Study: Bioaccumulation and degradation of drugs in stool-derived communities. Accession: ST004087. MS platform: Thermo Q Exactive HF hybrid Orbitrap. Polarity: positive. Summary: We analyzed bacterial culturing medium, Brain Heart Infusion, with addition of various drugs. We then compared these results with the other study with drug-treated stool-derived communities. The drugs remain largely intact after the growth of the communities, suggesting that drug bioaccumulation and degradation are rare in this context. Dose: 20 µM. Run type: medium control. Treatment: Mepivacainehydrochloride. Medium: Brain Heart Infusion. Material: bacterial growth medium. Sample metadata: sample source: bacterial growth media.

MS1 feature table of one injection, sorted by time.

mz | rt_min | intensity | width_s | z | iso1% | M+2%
347.2038 | 2.98 | 1.1e6 | 3 | - | - | -
447.2567 | 2.98 | 9.5e5 | 4 | - | - | -
231.6228 | 2.98 | 9.5e5 | 2 | - | - | -
120.6073 | 2.98 | 6.8e5 | 2 | - | - | -
411.2171 | 2.98 | 6.5e5 | 2 | - | - | -
390.2345 | 2.98 | 6.4e5 | 2 | - | - | -
633.3456 | 2.98 | 6.0e5 | 3 | - | - | -
219.1472 | 2.98 | 5.9e5 | 2 | - | - | -
64.0328 | 2.98 | 5.9e5 | 3 | - | - | -
80.0499 | 2.98 | 4.6e5 | 7 | - | - | -
127.0868 | 2.98 | 4.0e5 | 4 | - | - | -
321.1405 | 2.99 | 3.6e6 | 3 | 1 | 14 | -
213.0983 | 2.99 | 2.7e6 | 4 | 1 | 14 | -
319.1977 | 2.99 | 2.4e6 | 3 | - | - | -
285.1195 | 2.99 | 1.5e6 | 3 | - | - | -
662.8228 | 2.99 | 1.3e6 | 3 | - | - | -
257.1792 | 2.99 | 1.2e6 | 3 | - | - | -
534.2523 | 2.99 | 7.7e5 | 2 | - | - | -
695.3428 | 2.99 | 7.3e5 | 2 | 2 | 87 | -
249.0719 | 2.99 | 7.3e5 | 2 | - | - | -
225.6450 | 2.99 | 7.2e5 | 2 | - | - | -
267.1566 | 2.99 | 6.7e5 | 2 | - | - | -
493.1783 | 2.99 | 6.6e5 | 3 | - | - | -
347.1929 | 3.00 | 3.9e6 | 2 | 1 | 13 | -
266.1788 | 3.00 | 2.7e6 | 2 | 2 | 25 | -
318.1298 | 3.00 | 2.0e6 | 2 | - | - | -
388.2920 | 3.00 | 1.7e6 | 4 | 1 | 20 | -
375.1989 | 3.00 | 1.6e6 | 2 | - | - | -
222.6558 | 3.00 | 1.5e6 | 3 | 2 | 33 | -
522.7645 | 3.00 | 1.5e6 | 2 | - | - | -
219.1341 | 3.00 | 1.4e6 | 2 | - | - | -
473.2725 | 3.00 | 1.3e6 | 2 | - | - | -
221.0769 | 3.00 | 1.2e6 | 2 | - | - | -
416.2257 | 3.00 | 1.1e6 | 2 | - | - | -
489.2666 | 3.00 | 1.1e6 | 3 | 1 | 25 | -
578.7964 | 3.00 | 1.1e6 | 3 | 2 | 79 | -
314.1461 | 3.00 | 1.0e6 | 2 | - | - | -
662.3178 | 3.00 | 9.3e5 | 2 | - | - | -
233.1245 | 3.00 | 8.6e5 | 3 | - | - | -
226.0824 | 3.00 | 8.1e5 | 3 | - | - | -
406.1573 | 3.00 | 6.5e5 | 2 | - | - | -
377.2152 | 3.00 | 5.9e5 | 2 | - | - | -
418.2294 | 3.00 | 5.7e5 | 3 | - | - | -
458.2377 | 3.00 | 5.4e5 | 2 | - | - | -
287.1482 | 3.00 | 4.3e5 | 2 | - | - | -
474.2564 | 3.00 | 3.9e5 | 2 | - | - | -
291.1742 | 3.00 | 3.8e5 | 2 | - | - | -
208.6528 | 3.01 | 3.6e6 | 3 | 2 | 18 | -
251.1666 | 3.01 | 2.4e6 | 3 | 2 | 17 | -
319.1614 | 3.01 | 2.1e6 | 2 | 1 | 14 | -
333.1884 | 3.01 | 2.1e6 | 2 | 1 | 12 | -
294.1482 | 3.01 | 1.5e6 | 2 | - | - | -
194.6497 | 3.01 | 1.5e6 | 4 | - | - | -
416.2983 | 3.01 | 1.2e6 | 4 | 1 | 26 | -
523.7534 | 3.01 | 9.4e5 | 2 | - | - | -
244.1717 | 3.01 | 9.1e5 | 3 | - | - | -
322.1544 | 3.01 | 7.0e5 | 2 | - | - | -
376.1464 | 3.01 | 6.5e5 | 3 | - | - | -
429.2457 | 3.01 | 6.2e5 | 3 | - | - | -
342.1411 | 3.01 | 4.1e5 | 2 | - | - | -
445.3137 | 3.01 | 4.1e5 | 4 | - | - | -
459.3293 | 3.01 | 3.8e5 | 2 | - | - | -
588.2924 | 3.01 | 3.5e5 | 2 | - | - | -
270.1198 | 3.01 | 3.3e6 | 2 | 1 | 8 | -
338.5131 | 3.01 | 2.0e6 | 3 | 3 | 56 | -
361.1832 | 3.01 | 1.7e6 | 3 | - | - | -
163.1078 | 3.01 | 1.1e6 | 2 | - | - | -
237.1760 | 3.01 | 7.7e5 | 2 | - | - | -
279.6773 | 3.01 | 7.1e5 | 2 | - | - | -
405.2106 | 3.01 | 6.8e5 | 2 | - | - | -
230.1683 | 3.01 | 6.4e5 | 3 | - | - | -
287.2443 | 3.01 | 6.3e5 | 3 | - | - | -
349.2078 | 3.01 | 6.0e5 | 2 | - | - | -
409.7348 | 3.01 | 6.0e5 | 3 | - | - | -
323.2003 | 3.01 | 5.0e5 | 2 | - | - | -
434.2373 | 3.01 | 4.2e5 | 2 | - | - | -
211.6418 | 3.01 | 3.8e5 | 2 | - | - | -
256.6447 | 3.01 | 3.8e5 | 2 | - | - | -
377.1306 | 3.02 | 4.0e6 | 2 | 1 | 15 | -
649.8197 | 3.02 | 1.7e6 | 2 | 2 | 70 | -
467.7413 | 3.02 | 1.5e6 | 2 | 2 | 38 | -
205.1185 | 3.02 | 1.5e6 | 3 | - | - | -
346.2088 | 3.02 | 1.2e6 | 4 | - | - | -
277.1508 | 3.02 | 1.2e6 | 2 | - | - | -
215.6480 | 3.02 | 1.1e6 | 3 | - | - | -
377.2035 | 3.02 | 9.6e5 | 2 | - | - | -
473.3451 | 3.02 | 8.2e5 | 2 | - | - | -
244.1241 | 3.02 | 6.7e5 | 2 | - | - | -
654.3583 | 3.02 | 6.4e5 | 2 | 1 | 47 | -
374.2151 | 3.02 | 6.0e5 | 4 | - | - | -
287.1774 | 3.02 | 6.0e5 | 2 | - | - | -
287.6728 | 3.02 | 5.1e5 | 2 | - | - | -
258.6790 | 3.02 | 5.0e5 | 4 | - | - | -
294.6895 | 3.02 | 4.8e5 | 3 | - | - | -
525.3154 | 3.02 | 4.4e5 | 3 | - | - | -
448.2400 | 3.02 | 3.9e5 | 4 | - | - | -
349.2173 | 3.02 | 3.9e5 | 2 | - | - | -
206.1270 | 3.02 | 3.9e5 | 2 | - | - | -
387.7127 | 3.03 | 2.2e6 | 2 | 2 | 45 | -
199.1317 | 3.03 | 1.7e6 | 2 | 2 | 17 | -
551.2313 | 3.03 | 1.3e6 | 2 | 1 | 18 | -
376.2194 | 3.03 | 1.2e6 | 4 | - | - | -
271.1039 | 3.03 | 1.2e6 | 3 | - | - | -
404.2271 | 3.03 | 1.1e6 | 3 | 2 | 41 | -
213.2075 | 3.03 | 1.1e6 | 3 | - | - | -
526.7734 | 3.03 | 9.0e5 | 2 | 2 | 54 | -
360.1991 | 3.03 | 8.7e5 | 4 | - | - | -
414.2171 | 3.03 | 8.3e5 | 3 | 2 | 45 | -
402.2826 | 3.03 | 8.0e5 | 3 | - | - | -
618.3098 | 3.03 | 6.5e5 | 2 | 1 | 32 | -
363.1992 | 3.03 | 5.7e5 | 2 | - | - | -
390.2103 | 3.03 | 5.2e5 | 3 | - | - | -
307.2051 | 3.03 | 4.9e5 | 2 | - | - | -
803.3785 | 3.03 | 4.7e5 | 2 | - | - | -
98.5944 | 3.03 | 4.3e5 | 4 | - | - | -
489.2252 | 3.03 | 4.3e5 | 2 | - | - | -
418.2050 | 3.03 | 4.2e5 | 4 | - | - | -
280.1695 | 3.03 | 4.0e5 | 5 | - | - | -
315.6878 | 3.03 | 3.9e5 | 3 | - | - | -
286.6850 | 3.03 | 3.8e5 | 2 | - | - | -
287.6809 | 3.03 | 3.8e5 | 4 | - | - | -
411.2467 | 3.03 | 3.7e5 | 2 | - | - | -
459.2567 | 3.03 | 3.5e5 | 2 | - | - | -
278.6821 | 3.03 | 3.4e5 | 2 | - | - | -
397.2561 | 3.03 | 4.8e6 | 2 | 1 | 19 | -
591.2943 | 3.03 | 4.4e6 | 2 | 2 | 63 | -
290.1461 | 3.03 | 3.9e6 | 2 | - | - | -
289.1621 | 3.03 | 3.6e6 | 2 | 1 | 14 | 25
201.6449 | 3.03 | 1.5e6 | 3 | 2 | 17 | -
335.1928 | 3.03 | 1.4e6 | 2 | - | - | -
325.1478 | 3.03 | 1.3e6 | 2 | 2 | 50 | -
237.1636 | 3.03 | 9.9e5 | 4 | 2 | 24 | -
332.1931 | 3.03 | 9.7e5 | 4 | - | - | -
273.1736 | 3.03 | 6.7e5 | 3 | - | - | -
383.2405 | 3.03 | 6.5e5 | 4 | - | - | -
489.1153 | 3.03 | 5.4e5 | 2 | - | - | -
512.2469 | 3.03 | 4.8e5 | 2 | - | - | -
408.2090 | 3.03 | 4.6e5 | 5 | - | - | -
366.2124 | 3.03 | 4.3e5 | 2 | - | - | -
294.6763 | 3.03 | 4.1e5 | 4 | - | - | -
292.1633 | 3.03 | 4.0e5 | 2 | - | - | -
373.6828 | 3.03 | 4.0e5 | 2 | - | - | -
309.6949 | 3.03 | 3.9e5 | 2 | - | - | -
238.1552 | 3.03 | 3.8e5 | 2 | - | - | -
478.2517 | 3.03 | 3.8e5 | 4 | - | - | -
542.7730 | 3.03 | 3.5e5 | 2 | - | - | -
311.1709 | 3.03 | 3.5e5 | 4 | - | - | -
356.1932 | 3.03 | 3.5e5 | 2 | - | - | -
404.2142 | 3.04 | 4.4e6 | 2 | 1 | 15 | -
517.3349 | 3.04 | 3.5e6 | 2 | 1 | 28 | -
518.2653 | 3.04 | 2.3e6 | 2 | 2 | 47 | -
146.1653 | 3.04 | 1.8e6 | 3 | - | - | -
363.1876 | 3.04 | 1.7e6 | 2 | 1 | 15 | -
374.2766 | 3.04 | 1.6e6 | 2 | - | - | -
295.1503 | 3.04 | 1.3e6 | 4 | - | - | -
187.6418 | 3.04 | 1.1e6 | 3 | 2 | 15 | -
380.2032 | 3.04 | 1.1e6 | 4 | - | - | -
252.1629 | 3.04 | 9.6e5 | 3 | 2 | 25 | -
391.1940 | 3.04 | 8.7e5 | 2 | - | - | -
432.2205 | 3.04 | 7.9e5 | 3 | - | - | -
272.6822 | 3.04 | 7.5e5 | 4 | - | - | -
319.1728 | 3.04 | 6.1e5 | 2 | - | - | -
623.2158 | 3.04 | 5.5e5 | 2 | - | - | -
419.2136 | 3.04 | 5.2e5 | 2 | - | - | -
265.6743 | 3.04 | 5.1e5 | 4 | - | - | -
433.2407 | 3.04 | 3.9e5 | 2 | - | - | -
325.1669 | 3.04 | 3.6e5 | 2 | - | - | -
347.1679 | 3.04 | 3.6e5 | 2 | - | - | -
351.7170 | 3.04 | 3.5e5 | 2 | - | - | -
419.1893 | 3.04 | 3.4e5 | 2 | - | - | -
362.2037 | 3.05 | 1.9e6 | 2 | - | - | -
266.1662 | 3.05 | 1.7e6 | 3 | 2 | 18 | -
391.1820 | 3.05 | 8.3e5 | 2 | - | - | -
252.1693 | 3.05 | 7.1e5 | 3 | 2 | 26 | -
410.2138 | 3.05 | 4.9e5 | 4 | - | - | -
476.7113 | 3.05 | 4.7e5 | 2 | 2 | 46 | -
349.1722 | 3.05 | 2.3e6 | 2 | 1 | 15 | -
310.1693 | 3.05 | 2.1e6 | 4 | - | - | -
390.1986 | 3.05 | 1.5e6 | 2 | - | - | -
173.1342 | 3.05 | 1.1e6 | 2 | - | - | -
238.1657 | 3.05 | 7.4e5 | 3 | 2 | 24 | -
377.1668 | 3.05 | 6.5e5 | 3 | - | - | -
515.2638 | 3.05 | 5.2e5 | 3 | 2 | 50 | -
518.2466 | 3.05 | 5.2e5 | 2 | - | - | -
551.1954 | 3.05 | 5.0e5 | 2 | - | - | -
308.1588 | 3.05 | 4.8e5 | 2 | - | - | -
388.7125 | 3.05 | 4.6e5 | 3 | 2 | 79 | -
401.2630 | 3.05 | 4.2e5 | 3 | - | - | -
485.9739 | 3.05 | 4.1e5 | 3 | 3 | 117 | -
293.1360 | 3.05 | 3.7e5 | 2 | - | - | -
291.1555 | 3.05 | 3.6e5 | 4 | - | - | -
259.6274 | 3.06 | 1.4e6 | 3 | 2 | 24 | -
328.1944 | 3.06 | 9.1e5 | 2 | 3 | 44 | -
200.6371 | 3.06 | 6.6e5 | 3 | - | - | -
300.1977 | 3.06 | 6.1e5 | 3 | 2 | 30 | -
401.8956 | 3.06 | 5.0e5 | 2 | - | - | -
587.8046 | 3.06 | 4.4e5 | 3 | - | - | -
236.1557 | 3.06 | 3.9e5 | 3 | - | - | -
631.3680 | 3.06 | 3.7e5 | 2 | - | - | -
491.7884 | 3.07 | 1.8e6 | 3 | 2 | 54 | -
